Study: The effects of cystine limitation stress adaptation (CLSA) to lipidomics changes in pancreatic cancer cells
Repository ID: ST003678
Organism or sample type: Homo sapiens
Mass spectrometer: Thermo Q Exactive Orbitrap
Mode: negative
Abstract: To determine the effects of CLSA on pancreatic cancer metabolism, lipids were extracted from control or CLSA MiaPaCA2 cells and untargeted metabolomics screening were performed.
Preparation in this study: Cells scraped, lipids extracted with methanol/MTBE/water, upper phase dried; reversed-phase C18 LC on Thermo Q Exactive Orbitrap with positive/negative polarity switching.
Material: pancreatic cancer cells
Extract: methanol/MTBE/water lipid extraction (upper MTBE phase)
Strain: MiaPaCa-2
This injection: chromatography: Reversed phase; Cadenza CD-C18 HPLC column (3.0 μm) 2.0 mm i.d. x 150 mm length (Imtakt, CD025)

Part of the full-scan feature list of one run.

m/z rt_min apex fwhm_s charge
259.1550 11.33 5.9e4 85 -
501.0364 11.33 5.4e4 41 -
293.1244 11.33 4.9e4 22 -
144.9244 11.36 4.2e5 28 -
447.3331 11.36 1.4e5 11 -
412.2498 11.36 1.2e5 16 -
429.3228 11.42 3.1e5 11 -
584.4180 11.42 2.3e5 14 -
151.0409 11.42 8.2e4 41 -
219.1031 11.42 7.3e4 33 -
513.3798 11.42 7.2e4 11 -
211.1345 11.42 6.5e4 42 -
369.0360 11.42 5.6e4 43 -
349.0132 11.42 5.3e4 48 -
607.2981 11.42 5.2e4 54 -
471.1854 11.42 4.7e4 28 -
393.2782 11.46 3.5e5 11 -
420.2972 11.46 1.9e5 14 -
471.2944 11.46 1.2e5 11 -
297.9591 11.46 5.3e4 24 -
186.1142 11.46 5.2e4 59 -
166.0517 11.46 5.2e4 48 -
165.0564 11.46 4.9e4 28 -
248.0858 11.46 4.9e4 27 -
207.9317 11.52 1.0e5 31 -
351.0088 11.52 6.6e4 60 -
744.9568 11.52 6.0e4 70 -
423.0080 11.52 5.9e4 26 -
202.0809 11.52 5.7e4 38 -
455.0141 11.52 5.1e4 55 -
429.2137 11.52 4.8e4 26 -
403.1234 11.52 4.8e4 59 -
183.1033 11.55 5.3e4 76 -
461.1661 11.55 5.1e4 35 -
172.0705 11.60 4.8e4 37 -
995.1987 11.63 1.2e5 10 -
285.2072 11.63 7.2e4 97 -
230.0286 11.63 6.4e4 43 -
399.1663 11.63 6.0e4 69 -
150.0569 11.63 5.9e4 63 -
397.3330 11.63 5.7e4 9 -
478.3307 11.68 1.7e5 12 -
508.3777 11.68 8.6e4 9 -
315.2543 11.68 8.5e4 41 -
141.0567 11.68 7.7e4 70 -
257.0057 11.68 7.4e4 12 -
227.0547 11.68 4.9e4 23 -
613.2761 11.72 8.7e4 10 -
459.1490 11.72 8.6e4 28 -
264.9912 11.72 7.3e4 20 -
269.1758 11.72 5.2e4 14 -
478.8737 11.75 6.7e4 31 -
449.2396 11.75 5.7e4 33 -
379.1977 11.75 5.6e4 21 -
357.1922 11.75 5.1e4 21 -
285.1344 11.80 1.3e5 24 -
547.2393 11.80 1.3e5 28 -
173.1190 11.80 1.2e5 123 -
517.2292 11.80 1.0e5 43 -
595.2980 11.80 9.7e4 43 -
443.1928 11.80 9.3e4 29 -
212.9996 11.80 9.3e4 47 -
577.2880 11.80 9.0e4 30 -
293.1760 11.80 8.7e4 18 -
341.1611 11.80 8.7e4 13 -
313.1658 11.80 8.6e4 33 -
405.2133 11.80 8.1e4 37 -
394.9763 11.80 7.7e4 47 -
289.1658 11.80 7.3e4 41 -
365.1461 11.80 4.8e4 56 -
247.0825 11.83 4.4e5 871 -
407.1929 11.83 3.4e5 21 1
271.1187 11.83 3.4e5 23 -
503.3589 11.83 3.3e5 12 -
275.1136 11.83 3.0e5 31 -
159.9765 11.83 2.4e5 17 -
521.2607 11.83 2.3e5 18 -
283.1187 11.83 2.1e5 18 -
509.2244 11.83 2.1e5 21 -
185.0462 11.83 2.1e5 18 -
449.2035 11.83 1.9e5 33 -
253.1447 11.83 1.8e5 17 -
203.0932 11.83 1.8e5 29 -
321.1557 11.83 1.6e5 66 -
431.2290 11.83 1.6e5 16 -
233.1034 11.83 1.6e5 19 -
429.3225 11.83 1.6e5 12 -
264.9343 11.83 1.5e5 22 -
160.0704 11.83 1.5e5 30 -
431.2993 11.83 1.5e5 16 -
421.2085 11.83 1.5e5 38 -
329.1245 11.83 1.5e5 40 -
473.2832 11.83 1.5e5 16 -
255.1968 11.83 1.4e5 21 -
533.2604 11.83 1.4e5 24 -
211.0981 11.83 1.4e5 106 -
329.2253 11.83 1.2e5 12 -
579.2672 11.83 1.2e5 15 -
152.0362 11.83 1.2e5 35 -
205.0723 11.83 1.2e5 33 -
413.1821 11.83 1.1e5 25 -
232.9446 11.83 1.1e5 17 -
401.1458 11.83 1.1e5 16 -
405.0171 11.83 1.0e5 37 -
400.9096 11.83 9.7e4 26 -
371.1352 11.83 7.4e4 17 -
367.2647 11.83 6.7e4 26 -
155.1087 11.83 6.0e4 17 -
349.1145 11.83 6.0e4 56 -
376.1701 11.83 5.9e4 53 -
579.3033 11.83 4.8e4 103 -
273.1343 11.89 6.0e5 18 -
303.1088 11.89 4.5e5 63 -
301.1294 11.89 3.9e5 24 -
213.0774 11.89 3.8e5 31 -
471.2945 11.89 3.6e5 12 -
299.1138 11.89 3.5e5 19 -
341.2701 11.89 3.5e5 11 -
315.1451 11.89 3.2e5 21 -
391.1980 11.89 3.2e5 19 -
204.9736 11.89 3.1e5 16 -
479.2139 11.89 2.8e5 29 -
447.2240 11.89 2.7e5 25 -
175.0619 11.89 2.5e5 16 -
143.0359 11.89 2.5e5 84 -
447.1876 11.89 2.5e5 34 -
215.0567 11.89 2.2e5 18 -
271.0822 11.89 2.2e5 16 -
199.0618 11.89 2.1e5 16 -
431.1926 11.89 2.1e5 19 -
241.1449 11.89 2.0e5 18 -
373.1509 11.89 2.0e5 40 -
229.1448 11.89 1.8e5 57 -
505.2653 11.89 1.8e5 16 -
377.1822 11.89 1.8e5 21 -
357.1558 11.89 1.8e5 23 -
159.0306 11.89 1.8e5 13 -
164.9577 11.89 1.8e5 19 -
481.2292 11.89 1.8e5 16 -
401.1823 11.89 1.8e5 19 -
189.0411 11.89 1.7e5 16 -
313.1294 11.89 1.7e5 18 -
255.1240 11.89 1.7e5 13 -
337.0296 11.89 1.7e5 15 -
343.1402 11.89 1.7e5 43 -
285.0981 11.89 1.7e5 18 -
301.0929 11.89 1.6e5 16 -
275.0773 11.89 1.6e5 16 -
465.1982 11.89 1.5e5 21 -
593.2827 11.89 1.4e5 21 -
327.1452 11.89 1.3e5 12 -
333.9382 11.89 1.2e5 18 -
299.1867 11.89 8.6e4 12 -
301.1659 11.89 7.6e4 50 -
498.2193 11.89 6.8e4 15 -
343.1035 11.89 6.6e4 31 -
241.0334 11.89 6.5e4 75 -
381.1770 11.89 6.2e4 39 -
159.0083 11.89 6.1e4 79 -
509.2602 11.89 5.9e4 18 -
211.0617 11.89 5.8e4 70 -
605.2823 11.89 5.7e4 78 -
385.1867 11.89 5.4e4 45 -
523.2398 11.89 5.3e4 128 -
450.1624 11.89 4.9e4 40 -
453.1987 11.89 4.9e4 18 -
619.2632 11.89 4.9e4 19 -
419.2294 11.89 4.8e4 16 -
299.9193 11.95 5.4e5 11 -
502.2236 11.95 5.0e5 10 -
249.9782 11.95 4.8e5 11 -
257.1396 11.95 1.9e5 30 -
239.1292 11.95 1.5e5 168 -
473.2030 11.95 1.5e5 36 -
387.2029 11.95 1.4e5 17 -
534.3566 11.95 1.4e5 11 -
190.9292 11.95 1.4e5 16 -
291.1451 11.95 1.3e5 59 -
482.1881 11.95 1.3e5 13 -
283.1915 11.95 1.3e5 26 -
305.0232 11.95 1.3e5 31 -
187.1346 11.95 1.1e5 11 -
415.1978 11.95 1.1e5 33 -
470.1883 11.95 1.1e5 24 -
375.2028 11.95 1.1e5 28 -
213.0158 11.95 1.1e5 50 -
575.2722 11.95 1.0e5 24 -
225.0773 11.95 9.5e4 25 -
362.1544 11.95 9.1e4 29 -
346.1592 11.95 6.5e4 63 -
349.1870 11.95 6.4e4 40 -
341.1243 11.95 5.5e4 41 -
355.1402 11.95 5.5e4 55 -
621.2790 11.95 5.4e4 64 -
539.2710 11.95 5.4e4 33 -
535.2397 12.00 1.3e5 19 -
213.0386 12.00 1.1e5 82 -
219.0879 12.00 1.1e5 24 -
436.1817 12.00 1.1e5 28 -
459.2241 12.00 1.0e5 55 -
